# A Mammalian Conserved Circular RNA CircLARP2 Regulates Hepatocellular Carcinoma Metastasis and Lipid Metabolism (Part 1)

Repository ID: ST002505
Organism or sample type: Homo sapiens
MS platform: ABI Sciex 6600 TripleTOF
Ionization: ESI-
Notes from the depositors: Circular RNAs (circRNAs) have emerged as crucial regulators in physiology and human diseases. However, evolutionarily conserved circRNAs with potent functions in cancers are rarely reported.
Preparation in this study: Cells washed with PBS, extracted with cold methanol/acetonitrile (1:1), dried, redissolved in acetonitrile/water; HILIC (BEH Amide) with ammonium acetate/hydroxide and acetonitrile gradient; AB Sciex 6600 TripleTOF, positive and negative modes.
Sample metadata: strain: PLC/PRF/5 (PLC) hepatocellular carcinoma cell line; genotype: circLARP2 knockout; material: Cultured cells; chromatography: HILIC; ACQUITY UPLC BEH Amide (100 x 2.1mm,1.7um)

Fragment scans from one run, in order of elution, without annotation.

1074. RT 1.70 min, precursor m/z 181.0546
41.9962=0.33 59.0118=0.33 63.9601=0.33 71.0141=0.33 79.9588=1.00
80.9140=0.33 80.9557=0.33 99.9248=0.67 107.0494=0.67 122.0362=0.67

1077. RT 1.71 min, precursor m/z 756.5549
253.2186=0.17 255.2395=0.09 267.2277=0.34 279.2280=0.09 281.2486=1.00
391.0061=0.17 690.5093=0.26 690.5610=0.17 691.4993=0.17 756.5637=0.87

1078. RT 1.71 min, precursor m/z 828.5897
281.2509=0.16 746.4945=0.33 747.5084=0.16 754.5630=1.00 755.5707=0.16
756.5251=0.33 756.5444=0.41 756.5869=0.33 776.5442=0.16 778.5581=0.24

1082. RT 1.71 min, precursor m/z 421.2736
61.9887=0.50 78.9655=0.50 115.0410=1.00 129.0542=0.50 167.0111=0.50
181.1537=0.50 225.1601=0.50 253.2119=0.50 253.2566=0.50 283.2623=0.50

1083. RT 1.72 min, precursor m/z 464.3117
78.9555=0.09 152.9927=0.17 196.0363=0.26 283.2670=0.17 353.0509=0.26
375.0324=0.17 376.0345=0.17 391.0061=0.26 421.2608=0.17 464.3102=1.00

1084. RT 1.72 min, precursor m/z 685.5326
253.2097=0.16 255.2260=0.05 267.2346=0.11 283.2646=0.05 375.0297=0.05
432.9781=0.05 464.3102=0.11 465.3008=0.05 603.4445=0.05 685.5226=1.00

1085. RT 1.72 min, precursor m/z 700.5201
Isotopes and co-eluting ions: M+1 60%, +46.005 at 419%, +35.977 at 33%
253.2208=0.31 255.2237=0.06 255.2395=0.09 281.2533=0.25 282.2581=0.06
436.2677=0.06 464.3193=0.06 685.5190=0.16 685.5337=0.12 700.5221=1.00

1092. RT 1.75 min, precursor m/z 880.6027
61.9888=0.09 115.0426=0.18 119.9452=0.12 121.0310=0.15 121.9417=0.09
281.2441=0.09 744.5424=0.36 806.5568=0.13 806.5848=0.30 880.5952=1.00

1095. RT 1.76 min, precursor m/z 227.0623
61.9854=1.00

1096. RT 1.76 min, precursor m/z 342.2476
74.0234=1.00 146.0807=1.00 280.2647=1.00 294.2455=1.00 312.2454=1.00

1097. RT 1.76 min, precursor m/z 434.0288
78.9568=0.25 134.0453=0.75 167.0076=0.25 374.9974=0.25 375.0191=1.00
375.0491=0.75 376.0239=0.50 376.0403=0.50

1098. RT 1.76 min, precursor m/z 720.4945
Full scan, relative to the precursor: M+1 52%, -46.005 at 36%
253.2121=0.07 257.2235=0.07 259.2422=0.07 281.2394=0.14 301.2135=0.78
353.0433=0.07 355.0580=0.07 375.0137=0.14 436.2828=0.14 720.4892=1.00

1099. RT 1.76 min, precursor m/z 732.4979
255.2285=0.30 281.2441=0.20 301.2135=0.40 327.2114=0.20 353.0486=0.20
451.2362=0.20 645.4445=0.20 659.4996=0.20 720.4741=0.40 720.4967=1.00

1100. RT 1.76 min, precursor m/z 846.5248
61.9877=0.09 115.0396=0.73 129.0528=0.13 281.2465=0.18 716.5043=0.13
732.5026=0.13 771.5410=0.18 771.5683=0.23 772.5873=1.00 846.5187=0.18

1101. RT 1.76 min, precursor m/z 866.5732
327.2343=0.15 770.5460=0.15 771.5527=0.15 772.5639=0.77 772.5912=0.67
792.5593=1.00 793.5406=0.23 816.5360=0.23 846.5923=0.23 847.5984=0.23

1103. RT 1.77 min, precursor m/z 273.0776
41.9981=0.25 59.0129=0.25 61.9854=0.25 79.9538=0.25 96.9582=1.00
115.0396=0.50 121.0294=0.50 129.0528=0.50 193.0770=0.50 213.1897=0.50

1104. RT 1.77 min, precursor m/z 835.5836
61.9877=0.50 129.0512=0.25 130.0572=0.25 303.2263=0.25 420.2524=0.25
748.4929=0.75 749.4966=0.50 761.5312=0.50 761.5855=0.50 835.5855=1.00

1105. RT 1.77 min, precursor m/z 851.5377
61.9865=0.30 92.9250=0.15 119.9436=0.15 716.5118=0.15 774.5140=0.22
776.5488=0.15 776.5801=0.15 777.5633=1.00 778.5627=0.15 835.5246=0.22

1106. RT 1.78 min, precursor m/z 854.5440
94.9227=0.40 772.5014=0.40 772.5287=0.40 777.5437=0.40 778.5667=0.40
780.5479=0.53 780.5793=1.00 804.5748=0.40 851.5302=0.40 854.5424=0.40

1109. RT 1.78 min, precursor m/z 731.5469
253.2211=0.09 255.2307=0.12 256.2329=0.12 267.2348=0.15 268.2350=0.09
281.2418=0.12 287.1328=0.12 287.1471=0.09 353.0512=0.12 731.5369=1.00

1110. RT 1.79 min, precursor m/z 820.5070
61.9899=0.21 281.2489=0.11 282.2465=0.06 699.4855=0.07 731.5597=0.13
731.5863=0.06 745.5472=0.24 746.5643=1.00 768.5541=0.07 770.5694=0.47

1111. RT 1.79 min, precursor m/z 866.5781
303.2313=0.13 745.5396=0.13 746.5566=0.78 770.5382=0.21 770.5538=0.36
792.5474=1.00 793.5486=0.13 816.5400=0.13 820.5803=0.21 866.5869=0.21

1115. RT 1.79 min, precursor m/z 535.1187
61.9843=0.50 212.0648=0.50 255.1162=0.50 281.2347=1.00 281.2488=0.50
287.1352=0.50 375.0191=1.00 375.0300=0.50 376.0266=0.50 506.2399=0.50

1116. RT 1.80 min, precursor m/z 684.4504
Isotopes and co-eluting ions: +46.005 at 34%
115.0396=1.00

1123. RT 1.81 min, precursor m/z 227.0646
41.9999=1.00 68.9979=0.50 79.9551=0.50 115.0365=0.50 115.0426=1.00

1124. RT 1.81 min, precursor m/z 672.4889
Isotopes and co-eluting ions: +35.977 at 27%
253.2143=1.00 389.1997=1.00

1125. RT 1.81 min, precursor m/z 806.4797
61.9865=0.40 75.0071=0.20 253.2099=0.20 279.2282=0.20 303.2288=0.20
673.4982=0.40 732.5481=1.00 732.5975=0.40 756.5566=0.60 806.4689=0.60

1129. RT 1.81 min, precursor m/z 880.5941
121.0263=0.50 742.5193=0.37 742.5422=0.62 744.5385=0.37 744.5653=0.25
776.5644=0.62 806.6006=0.25 816.5359=0.25 850.5667=0.25 880.5992=1.00

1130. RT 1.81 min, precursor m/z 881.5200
61.9843=0.33 121.0248=0.33 121.0325=0.33 721.4738=0.33 742.5116=0.33
742.5422=0.33 744.5499=0.67 744.5883=0.33 745.5318=0.67 776.5409=1.00

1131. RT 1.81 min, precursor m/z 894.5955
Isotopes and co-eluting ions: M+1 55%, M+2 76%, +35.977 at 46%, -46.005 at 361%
129.0544=0.34 742.5422=0.52 745.5433=0.34 745.5779=0.34 820.5721=0.34
820.6084=0.52 880.6035=0.34 881.5210=1.00 881.5878=0.34 882.5101=0.34

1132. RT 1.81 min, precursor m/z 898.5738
59.0107=0.25 115.0426=0.75 141.0218=0.75 721.4776=0.25 750.5547=0.25
820.5561=0.25 881.5002=0.50 881.5502=0.50 881.6086=0.50 898.5782=1.00

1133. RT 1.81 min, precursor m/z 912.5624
129.0607=0.75 747.4975=0.25 819.6105=0.25 881.5127=0.25 894.5728=0.25
898.4898=0.25 898.5361=0.75 898.5614=0.25 898.6119=0.25 912.5743=1.00

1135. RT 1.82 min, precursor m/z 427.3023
45.9945=0.10 59.0161=0.10 61.9898=1.00 130.0619=0.10 169.0987=0.14
287.1375=0.14 349.3145=0.24 353.0431=0.19 381.3228=0.14 390.9924=0.24

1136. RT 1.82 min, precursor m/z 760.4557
59.0129=0.13 253.2209=0.13 281.2464=0.20 327.2239=0.86 327.2494=0.33
673.4652=0.20 673.5090=0.27 685.5229=0.20 686.5388=1.00 687.5405=0.81

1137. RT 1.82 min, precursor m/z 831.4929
129.0559=0.27 686.5203=0.16 687.5295=0.22 746.4949=0.16 757.5577=1.00
757.5848=0.90 757.6234=0.27 760.4921=0.27 760.5424=0.22 831.4838=0.95

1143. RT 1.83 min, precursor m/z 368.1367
96.9568=1.00 287.0779=1.00 368.1392=1.00

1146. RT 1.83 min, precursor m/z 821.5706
61.9876=0.54 253.2142=0.09 279.2352=0.09 281.2558=0.21 742.5344=1.00
743.5264=0.09 743.5647=0.10 747.5587=0.26 771.5679=0.31 821.5583=0.54

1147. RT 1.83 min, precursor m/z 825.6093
61.9854=0.13 303.2360=0.13 742.5344=0.19 743.5148=0.19 747.5549=0.19
751.5326=0.55 752.5345=0.19 771.5914=0.26 821.5583=1.00 821.5865=0.32

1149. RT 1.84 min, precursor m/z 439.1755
61.9876=0.10 129.0559=0.03 169.1041=0.07 267.1611=0.07 287.1445=0.07
353.0536=0.07 354.0549=1.00 355.0444=0.26 376.0209=0.17 376.0481=0.07

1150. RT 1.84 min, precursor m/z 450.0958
61.9887=0.55 114.0364=0.36 117.9574=0.50 169.0968=0.55 199.0164=0.26
243.0026=0.50 250.0557=0.13 255.1048=0.11 259.0338=0.11 287.1397=1.00

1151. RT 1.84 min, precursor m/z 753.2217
149.0609=0.17 287.1397=0.35 303.2359=0.26 304.2326=0.17 365.1123=0.26
377.0242=0.17 387.0872=0.17 546.1226=0.26 703.5155=0.26 753.2166=1.00

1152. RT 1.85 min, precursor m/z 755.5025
281.2486=1.00 282.2463=0.50 365.1069=0.50 673.4686=1.00 703.5043=0.50
703.5267=0.50 703.5565=0.50 753.1935=0.75 753.2282=0.50 753.5097=0.50

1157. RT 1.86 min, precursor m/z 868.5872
61.9876=0.27 281.2392=0.16 723.4902=0.16 792.5428=0.49 794.5656=1.00
794.6289=0.16 816.5635=0.22 818.5362=0.16 866.5573=0.16 868.5936=0.80

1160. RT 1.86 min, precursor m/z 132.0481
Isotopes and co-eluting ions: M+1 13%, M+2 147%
44.0132=1.00

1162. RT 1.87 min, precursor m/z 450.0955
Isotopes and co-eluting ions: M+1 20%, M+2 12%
61.9899=0.85 114.0410=0.47 117.9560=0.33 149.0627=0.20 169.0969=0.69
175.0633=0.20 199.0126=0.32 243.0072=0.36 255.1163=0.26 287.1400=1.00

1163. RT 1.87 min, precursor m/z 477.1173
61.9910=0.20 78.9618=0.20 169.1042=0.20 192.0475=0.93 243.0006=0.31
255.1207=0.20 284.2591=0.20 287.1376=1.00 291.1061=0.20 375.0301=0.20

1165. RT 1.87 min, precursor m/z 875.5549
61.9866=0.09 89.0252=0.09 115.0381=1.00 744.5425=0.17 745.5435=0.17
745.5742=0.17 801.5605=0.85 801.5844=0.35 802.5554=0.17 875.5488=0.63

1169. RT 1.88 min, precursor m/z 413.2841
41.9990=0.28 61.9910=0.42 115.0411=0.42 266.2802=0.28 335.3055=0.42
353.0486=0.70 355.0553=0.28 367.2880=0.28 375.0273=1.00 379.2925=0.42

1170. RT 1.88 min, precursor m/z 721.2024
146.9634=0.25 174.0515=0.25 192.0514=0.75 257.2281=0.25 266.2824=0.25
287.1400=0.50 301.2257=0.75 302.2240=1.00 303.2313=0.50 353.0459=0.75

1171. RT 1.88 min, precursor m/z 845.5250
61.9877=0.05 115.0396=0.05 141.0202=0.03 281.2442=0.07 282.2536=0.04
769.1270=0.04 770.5539=0.08 771.5723=1.00 772.5913=0.05 845.5257=0.05

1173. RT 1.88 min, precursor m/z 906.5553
121.0264=0.11 146.9686=0.16 148.0403=0.11 770.5656=0.22 771.5605=0.16
771.5996=0.11 790.5511=1.00 791.5391=0.11 864.5159=0.16 864.5655=0.16

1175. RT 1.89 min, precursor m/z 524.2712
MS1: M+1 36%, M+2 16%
168.0643=0.50 192.0475=0.50 229.1949=0.50 327.2241=0.50 327.2419=1.00

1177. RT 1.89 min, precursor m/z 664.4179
125.0914=0.33 171.0999=0.33 201.1213=0.33 229.2055=0.33 255.2329=0.67
281.2418=0.67 375.0191=0.33 506.3000=0.33 506.3285=1.00 664.4091=1.00

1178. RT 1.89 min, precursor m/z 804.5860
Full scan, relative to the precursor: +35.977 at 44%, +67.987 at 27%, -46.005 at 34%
115.0350=0.08 241.2099=0.08 255.2262=0.17 267.2394=0.08 281.2394=0.08
283.2507=0.08 327.2317=0.08 730.5491=1.00 731.5445=0.21 804.5747=0.21

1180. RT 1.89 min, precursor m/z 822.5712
61.9910=0.23 253.2143=0.09 281.2441=0.09 730.5301=0.09 730.5909=0.09
742.5461=1.00 743.5305=0.18 743.5612=0.09 770.5694=0.19 816.5601=0.14

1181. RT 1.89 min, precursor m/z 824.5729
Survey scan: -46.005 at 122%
92.9304=0.18 688.5065=0.18 742.5270=1.00 750.5471=0.56 770.5811=0.27
772.5912=0.36 816.5521=0.27 816.5963=0.27 822.5618=0.45 822.5941=0.27

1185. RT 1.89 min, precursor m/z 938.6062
107.0539=0.25 129.0528=0.25 179.0325=0.50 180.0153=0.25 742.5231=0.25
791.5667=0.50 804.5388=0.50 804.5867=0.50 878.6074=0.75 938.6037=1.00

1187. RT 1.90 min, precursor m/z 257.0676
61.9877=0.50 121.0294=0.50 214.0666=1.00 241.2820=0.50 241.8192=0.50
242.0858=0.50 243.8972=0.50 244.1672=1.00 244.8528=0.50

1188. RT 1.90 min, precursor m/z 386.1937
59.0097=0.50 61.9843=0.50 74.0210=0.50 121.0248=0.50 132.0566=0.50
141.0152=0.50 169.0933=0.50 223.1827=1.00 242.1755=0.50 340.2742=1.00

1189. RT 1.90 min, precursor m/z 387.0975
59.0150=0.67 114.0335=0.33 115.0396=0.33 149.0369=0.33 157.0727=0.67
169.0987=0.33 174.0497=0.67 255.1072=1.00 255.1544=0.33 265.1624=0.33

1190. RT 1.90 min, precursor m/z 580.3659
157.0762=0.33 281.0580=0.67 281.2465=1.00 327.2266=0.33 387.2009=0.33
506.3032=0.33 506.3285=1.00

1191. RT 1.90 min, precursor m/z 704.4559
61.9877=0.33 241.2121=0.67 253.2188=0.33 255.2285=0.67 281.2512=0.67
506.2937=0.33 506.3317=1.00 671.4687=0.33

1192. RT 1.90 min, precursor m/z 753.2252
192.0514=0.25 287.1423=0.50 365.1233=0.50 387.0958=0.50 671.4359=0.50
671.4614=0.50 703.5272=0.50 704.5226=0.50 704.5450=0.50 753.2172=1.00

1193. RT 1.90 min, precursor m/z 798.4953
255.2352=0.13 281.2418=0.26 309.2779=0.39 716.5005=0.39 716.5306=1.00
746.5527=0.39 746.6027=0.26 753.5411=0.39 753.5875=0.26 798.4882=0.39

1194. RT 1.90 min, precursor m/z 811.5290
281.2441=0.60 309.2704=0.20 673.4910=0.40 716.5043=0.20 798.4604=0.40
798.5398=0.60 798.5756=0.60 798.6192=1.00 799.5924=0.40 811.5367=1.00

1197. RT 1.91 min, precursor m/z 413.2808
335.3003=1.00 353.0432=0.50 355.0579=0.50 367.2960=0.50 375.0082=0.50
375.0327=1.00 377.0300=0.50 377.0464=0.50 379.2843=0.50

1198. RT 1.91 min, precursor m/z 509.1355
149.0541=0.20 152.9928=0.20 169.0914=0.20 169.1134=0.20 255.1117=0.20
281.2441=1.00 287.1376=0.80 311.0794=0.20 353.0353=0.20 375.0273=0.40

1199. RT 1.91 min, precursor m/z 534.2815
44.9956=0.08 168.0042=0.16 169.0969=0.24 192.0533=0.16 281.2559=1.00
287.1304=0.69 287.1400=0.39 288.1361=0.16 309.2729=0.16 365.1180=0.24

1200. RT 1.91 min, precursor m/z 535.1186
61.9899=0.67 61.9932=0.33 146.9651=0.67 169.0987=0.67 192.0475=0.67
281.2418=1.00 282.2489=0.67 287.1376=1.00 288.1408=1.00 375.0355=0.67

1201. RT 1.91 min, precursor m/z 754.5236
238.1644=0.09 253.2121=0.09 267.2234=0.17 281.2488=1.00 291.2379=0.17
305.2410=0.17 490.3255=0.17 672.4703=0.17 672.5031=0.17 704.5376=0.17

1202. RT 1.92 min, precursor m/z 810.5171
281.2559=0.40 672.4777=0.40 716.5306=0.40 723.5059=0.40 728.5186=0.60
728.5414=0.40 736.4858=0.40 754.5753=1.00 754.6138=0.40 810.5244=1.00

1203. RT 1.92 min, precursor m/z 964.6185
119.9375=0.16 129.0560=0.16 179.0363=1.00 180.0078=0.16 754.5521=0.16
754.5753=0.16 754.5945=0.16 770.5694=0.48 810.4803=0.32 810.5244=0.48

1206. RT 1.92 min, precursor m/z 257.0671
41.9999=0.50 115.0381=0.50 130.0620=0.50 175.0596=1.00 214.0604=0.50

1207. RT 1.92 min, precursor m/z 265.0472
41.9999=0.08 59.0107=0.15 59.0172=0.15 61.9888=0.31 63.9646=0.08
77.0396=0.15 79.9563=0.15 96.9610=1.00 115.0381=0.08 121.0263=0.15

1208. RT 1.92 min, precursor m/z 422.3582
59.0172=0.40 74.0246=0.40 78.9618=0.20 90.9351=0.20 96.9569=0.40
114.0395=0.40 255.2329=0.40 265.1509=0.40 287.1376=1.00 422.3578=0.40

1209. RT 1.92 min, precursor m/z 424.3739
61.9888=0.33 74.0282=1.00 92.9372=0.67 114.0425=1.00 119.9436=0.33
129.0528=0.33 149.0541=0.33 174.0626=0.67 256.2374=1.00 287.1447=1.00

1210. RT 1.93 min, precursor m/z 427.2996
59.0150=0.07 61.9888=1.00 121.0279=0.07 169.0969=0.15 280.3023=0.07
287.1400=0.15 349.3173=0.30 353.0565=0.11 391.0037=0.11 393.3077=0.11

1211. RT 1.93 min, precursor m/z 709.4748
227.1996=0.25 303.2312=0.25 349.3094=0.25 353.0565=0.75 354.0340=0.25
375.0327=0.75 376.0293=0.25 393.2993=0.25 659.4960=1.00 659.5176=0.75

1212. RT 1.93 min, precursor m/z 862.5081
96.9596=0.20 116.9251=0.60 116.9327=0.40 129.0512=0.20 130.0588=0.20
281.2418=0.20 730.5453=0.40 775.5350=0.40 788.5374=1.00 788.5650=1.00

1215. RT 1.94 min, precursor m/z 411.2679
59.0128=0.11 113.0318=0.16 212.0707=0.11 305.2971=0.11 333.2884=0.27
353.0429=1.00 365.2787=0.11 375.0324=0.80 376.0317=0.16 377.2670=0.11

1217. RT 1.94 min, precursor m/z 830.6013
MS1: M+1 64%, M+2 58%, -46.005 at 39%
253.2119=0.07 255.2327=0.05 281.2462=0.07 716.5186=1.00 717.5270=0.06
748.5190=0.11 756.5675=0.69 757.5959=0.06 770.5765=0.06 790.5502=0.47

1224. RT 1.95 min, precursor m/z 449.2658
61.9887=1.00 114.0349=0.28 117.9574=0.28 167.0184=0.28 169.0949=0.89
199.0064=0.28 243.0069=0.42 281.2462=0.88 287.1373=0.70 375.0405=0.42

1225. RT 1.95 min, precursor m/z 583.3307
61.9898=0.67 169.0986=0.67 174.0551=0.33 199.0084=0.33 218.0609=0.33
255.1093=0.33 255.2147=0.33 281.2415=0.67 287.1397=1.00 509.3394=0.67

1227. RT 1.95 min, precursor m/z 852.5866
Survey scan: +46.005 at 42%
121.0278=0.06 227.2036=0.06 253.2208=0.39 255.2372=0.12 281.2439=0.20
281.2627=0.04 716.5186=1.00 717.5233=0.16 717.5533=0.06 778.5541=0.07

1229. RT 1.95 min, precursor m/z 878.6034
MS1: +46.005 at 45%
119.9497=0.37 121.0262=0.73 716.5186=0.55 742.5301=0.73 742.5760=0.55
792.5506=1.00 804.5699=0.55 804.5899=0.73 866.5033=0.73 878.6148=0.55

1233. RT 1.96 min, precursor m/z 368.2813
74.0088=1.00 79.9588=0.50 80.9633=0.50 115.0395=0.50 149.0626=1.00
169.0968=0.50 192.0435=1.00 306.2727=0.50

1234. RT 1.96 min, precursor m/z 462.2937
78.9580=0.33 114.0455=0.33 140.0124=0.67 147.0451=0.33 156.0704=0.33
165.0503=1.00 256.1068=0.33 287.1326=0.67 287.1493=0.33 288.1288=0.33

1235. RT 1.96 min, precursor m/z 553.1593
114.0335=0.50 158.0356=0.50 165.0521=0.50 168.0405=0.50 192.0493=0.50
221.0153=0.50 281.2416=0.50 287.1398=1.00 462.2870=0.50

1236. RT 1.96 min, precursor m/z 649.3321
605.2512=0.33 605.2823=1.00 605.3065=0.33 605.3238=0.67 619.3431=0.33
649.3267=0.33

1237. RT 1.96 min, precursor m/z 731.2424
59.0118=0.33 241.2098=0.33 242.2147=0.67 255.2328=0.67 256.2372=0.67
267.2370=0.67 281.2510=1.00 287.1350=1.00 365.1016=0.67 729.2731=0.67

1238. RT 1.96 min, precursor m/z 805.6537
61.9854=0.08 61.9943=0.08 255.2283=0.08 256.2327=0.08 267.2278=0.08
281.2393=0.08 731.4794=0.12 731.5212=0.51 731.5479=1.00 745.5468=0.12

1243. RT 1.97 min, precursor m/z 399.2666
74.0221=0.33 321.2880=1.00 353.2807=0.33 355.0365=0.33 365.2681=0.33
365.2869=0.33

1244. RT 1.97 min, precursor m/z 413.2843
59.0161=0.33 74.0221=0.33 111.0581=0.67 113.0348=0.67 321.2905=1.00
335.3078=0.67 353.0404=0.67 367.2850=0.67 375.0244=1.00 379.2950=0.67

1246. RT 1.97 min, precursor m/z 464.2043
59.0129=0.33 61.9887=1.00 61.9931=0.33 78.9555=0.33 196.0344=0.67
287.1350=0.67 299.1780=1.00 349.3092=0.67 349.3354=0.67 381.3090=0.67

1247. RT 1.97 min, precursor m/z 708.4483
171.0998=0.50 353.0483=1.00 375.0352=1.00 393.2991=0.50 464.3103=1.00
465.3130=0.50 589.3482=0.50 634.3755=0.50 634.4180=1.00

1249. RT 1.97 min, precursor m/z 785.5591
59.0150=0.25 279.2257=0.25 281.2440=1.00 281.2534=0.25 282.2511=0.50
295.2634=0.25 699.4739=0.25

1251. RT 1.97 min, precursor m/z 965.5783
179.0287=0.20 180.0133=0.27 279.2281=0.14 768.5536=1.00 792.5548=0.14
842.5287=0.14 842.5532=0.14 842.5776=0.27 842.6103=0.14 883.5200=0.14

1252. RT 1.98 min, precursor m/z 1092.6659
146.9667=0.20 192.0435=0.40 289.1027=0.40 333.0859=0.80 744.5227=0.40
883.5200=0.40 965.5922=0.60 965.6271=0.40 965.6489=0.40 1092.6661=1.00

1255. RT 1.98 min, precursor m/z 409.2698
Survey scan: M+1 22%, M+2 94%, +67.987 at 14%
59.0129=1.00 59.0172=0.33 78.9593=0.33 98.9538=0.33 108.0170=0.33
110.9811=1.00 110.9885=0.67 129.0670=0.33 131.0396=0.33 377.2508=0.67

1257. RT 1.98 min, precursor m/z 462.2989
169.0968=0.67 196.0344=0.67 255.2305=0.67 265.2606=0.67 282.2463=0.67
287.1374=1.00 422.3546=1.00 422.3748=0.67 423.2648=0.67 462.2960=1.00
